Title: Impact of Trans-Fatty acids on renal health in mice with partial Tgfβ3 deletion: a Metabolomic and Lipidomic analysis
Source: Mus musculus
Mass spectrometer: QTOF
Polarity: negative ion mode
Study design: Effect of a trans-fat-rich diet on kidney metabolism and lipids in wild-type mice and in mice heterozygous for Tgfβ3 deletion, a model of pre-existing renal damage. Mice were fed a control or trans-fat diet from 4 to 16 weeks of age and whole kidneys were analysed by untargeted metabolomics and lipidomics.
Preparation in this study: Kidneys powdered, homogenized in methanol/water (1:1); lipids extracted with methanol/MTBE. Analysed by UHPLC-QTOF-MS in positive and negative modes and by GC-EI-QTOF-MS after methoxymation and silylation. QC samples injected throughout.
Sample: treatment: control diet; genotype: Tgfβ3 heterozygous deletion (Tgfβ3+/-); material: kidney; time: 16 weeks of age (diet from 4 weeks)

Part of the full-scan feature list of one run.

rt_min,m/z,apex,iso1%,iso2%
0.70,396.127,2.3e4,-,-
0.70,293.043,1.2e4,-,-
0.70,145.062,8.7e3,-,-
0.70,179.056,8.5e3,-,-
0.70,225.986,6.6e3,-,-
0.70,315.025,6.5e3,-,-
0.70,241.960,5.7e3,-,-
0.70,330.995,5.4e3,-,-
0.70,180.067,4.5e3,-,-
0.70,378.082,4.3e3,-,-
0.70,309.016,4.3e3,-,-
0.70,92.026,4.3e3,-,-
0.70,309.097,4.0e3,-,-
0.70,100.041,4.0e3,-,-
0.72,124.008,9.5e5,3,4
0.72,267.074,1.7e5,11,2
0.72,271.004,5.8e4,8,8
0.72,135.031,4.8e4,6,-
0.72,243.063,3.4e4,-,-
0.72,181.966,2.6e4,-,-
0.72,286.979,2.2e4,-,-
0.72,340.033,1.8e4,-,-
0.72,302.066,1.6e4,-,-
0.72,139.984,1.4e4,-,-
0.72,282.085,1.4e4,-,-
0.72,92.928,1.3e4,-,-
0.72,132.030,1.1e4,-,-
0.72,183.963,9.4e3,-,-
0.72,250.994,9.0e3,-,-
0.72,390.955,8.9e3,-,-
0.72,111.020,8.4e3,-,-
0.72,94.925,8.1e3,-,-
0.72,279.039,7.9e3,-,-
0.72,392.952,7.5e3,-,-
0.72,325.033,7.5e3,-,-
0.72,414.071,6.6e3,-,-
0.72,110.025,6.3e3,-,-
0.72,95.934,5.6e3,-,-
0.72,356.099,5.6e3,22,-
0.72,377.086,5.5e3,-,-
0.72,59.014,5.4e3,-,-
0.72,101.025,5.2e3,-,-
0.72,356.007,4.8e3,-,-
0.72,175.025,4.7e3,-,-
0.72,267.945,4.2e3,-,-
0.72,150.042,3.9e3,-,-
0.73,193.036,7.1e4,6,-
0.73,128.035,3.2e4,7,-
0.73,214.049,2.6e4,-,-
0.73,151.026,2.6e4,-,-
0.73,161.843,1.9e4,-,-
0.73,113.025,1.7e4,9,-
0.73,382.104,1.6e4,36,6
0.73,167.021,1.1e4,-,-
0.73,108.020,9.8e3,-,-
0.73,133.015,6.3e3,-,-
0.73,140.012,5.4e3,-,-
0.73,106.981,4.5e3,-,-
0.73,249.022,4.1e3,-,-
0.73,253.052,4.0e3,-,-
0.73,507.069,4.0e3,-,-
0.75,160.843,9.6e5,-,-
0.75,162.840,8.4e5,-,-
0.75,197.809,5.8e5,-,-
0.75,195.812,4.7e5,-,-
0.75,199.806,2.7e5,-,-
0.75,164.836,2.6e5,2,10
0.75,360.072,5.9e4,14,5
0.75,201.802,5.1e4,-,-
0.75,337.045,4.8e4,11,3
0.75,158.847,4.5e4,-,-
0.75,381.111,4.4e4,-,-
0.75,193.816,2.3e4,-,-
0.75,195.051,1.7e4,-,-
0.75,163.840,1.6e4,-,-
0.75,218.104,1.1e4,-,-
0.75,198.808,1.1e4,-,-
0.75,196.811,8.8e3,-,-
0.75,420.035,6.4e3,-,-
0.75,200.805,5.5e3,-,-
0.75,332.019,5.2e3,-,-
0.75,203.799,4.1e3,-,-
0.77,127.870,1.2e5,-,-
0.77,152.996,1.9e4,-,-
0.77,292.073,1.8e4,15,35
0.77,123.878,1.1e4,-,-
0.77,245.043,6.7e3,-,-
0.77,171.006,5.2e3,-,-
0.77,650.140,4.8e3,37,31
0.77,450.139,4.1e3,-,-
0.78,273.039,2.6e5,8,2
0.78,242.081,2.1e5,-,-
0.78,125.873,1.9e5,-,-
0.78,185.022,1.0e5,5,-
0.78,110.986,5.5e4,2,-
0.78,129.867,2.0e4,-,-
0.78,185.875,2.0e4,19,62
0.78,89.025,1.7e4,-,-
0.78,168.043,1.7e4,6,-
0.78,78.959,1.6e4,-,-
0.78,141.868,1.2e4,-,-
0.78,200.881,1.1e4,-,-
0.78,442.126,1.1e4,15,-
0.78,273.911,1.0e4,31,37
0.78,346.128,1.0e4,14,-
0.78,309.887,8.2e3,-,-
0.78,143.865,7.2e3,-,-
0.78,199.038,6.9e3,-,-
0.78,177.845,6.2e3,-,-
0.78,179.841,6.0e3,-,-
0.78,215.888,5.5e3,-,-
0.78,311.884,4.6e3,-,-
0.78,149.899,4.5e3,-,-
0.78,202.878,4.0e3,-,-
0.78,512.269,4.0e3,35,-
0.78,290.874,3.9e3,-,-
0.80,955.972,1.9e4,19,35
0.80,187.042,8.2e3,-,-
0.80,241.012,8.1e3,-,-
0.80,530.141,7.8e3,19,-
0.80,233.862,7.2e3,-,-
0.80,303.922,7.1e3,-,-
0.80,219.846,6.7e3,-,-
0.80,187.098,5.9e3,-,-
0.80,363.926,5.7e3,38,76
0.80,235.858,5.2e3,-,-
0.80,126.880,4.8e3,-,-
0.80,289.906,4.6e3,-,-
0.80,305.920,4.5e3,-,-
0.80,660.169,3.8e3,41,-
0.82,498.290,7.3e3,29,-
0.82,178.921,5.6e3,-,-
0.82,115.021,5.0e3,-,-
0.82,744.953,4.4e3,24,-
0.82,680.957,4.2e3,21,-
0.83,376.191,7.0e3,33,-
0.83,412.168,6.2e3,-,-
0.83,277.123,4.8e3,-,-
0.85,302.101,3.7e4,11,3
0.85,409.108,4.3e3,29,-
0.87,514.286,1.7e5,28,8
0.87,213.056,8.1e3,-,-
0.87,121.029,5.4e3,-,-
0.87,317.082,3.8e3,28,-
0.90,126.996,4.9e4,7,33
0.90,262.971,4.5e3,-,-
0.90,251.096,3.9e3,-,-
0.92,136.984,1.1e4,-,-
0.92,102.949,7.1e3,-,-
0.93,92.994,4.7e3,-,-
1.00,498.290,7.4e3,30,10
1.02,558.120,4.6e3,30,-
1.02,300.049,4.5e3,-,-
1.02,267.114,3.8e3,16,-
1.08,269.123,3.9e3,-,-
1.08,347.093,3.8e3,26,-
1.13,289.087,7.5e3,-,-
1.20,982.990,8.9e3,-,-
1.37,417.229,4.5e3,33,-
1.42,265.148,1.1e5,14,5
1.42,96.961,3.0e4,-,-
1.52,297.153,2.2e4,22,5
1.60,309.175,5.0e4,15,-
1.65,295.228,1.1e4,23,-
1.67,666.060,8.2e3,50,16
1.70,353.201,2.8e4,18,5
1.72,277.185,4.5e3,20,-
1.73,397.227,1.4e4,22,8
1.77,441.253,6.1e3,22,13
1.78,311.169,8.2e4,17,5
1.82,297.244,6.4e3,25,-
1.97,293.180,4.4e4,14,6
2.03,291.200,4.2e3,19,-
2.05,555.273,7.9e3,37,8
2.07,450.263,7.3e3,29,-
2.12,325.185,1.0e5,19,5
2.17,476.278,6.0e3,33,-
2.18,500.279,3.9e4,28,-
2.18,303.233,5.2e3,22,-
2.23,588.331,2.4e4,33,-
2.23,507.273,5.5e3,25,-
2.25,337.206,1.5e4,18,-
2.25,329.030,7.1e3,-,-
2.25,338.984,5.6e3,-,-
2.27,544.268,4.3e3,33,-
2.30,524.279,3.9e4,29,6
2.35,500.279,5.9e4,28,5
2.35,476.279,1.6e4,28,6
2.35,568.267,3.8e3,35,-
2.38,612.331,2.4e4,37,10
2.38,452.278,1.1e4,21,4
2.40,381.232,7.8e3,25,8
2.40,180.988,4.8e3,-,-
2.43,564.331,2.9e4,32,7
2.43,504.310,5.0e3,30,-
2.47,425.258,4.4e3,22,-
2.50,483.273,2.9e4,27,6
2.53,339.201,4.9e4,20,5
2.57,509.289,4.0e3,30,-
2.60,736.138,4.1e3,55,23
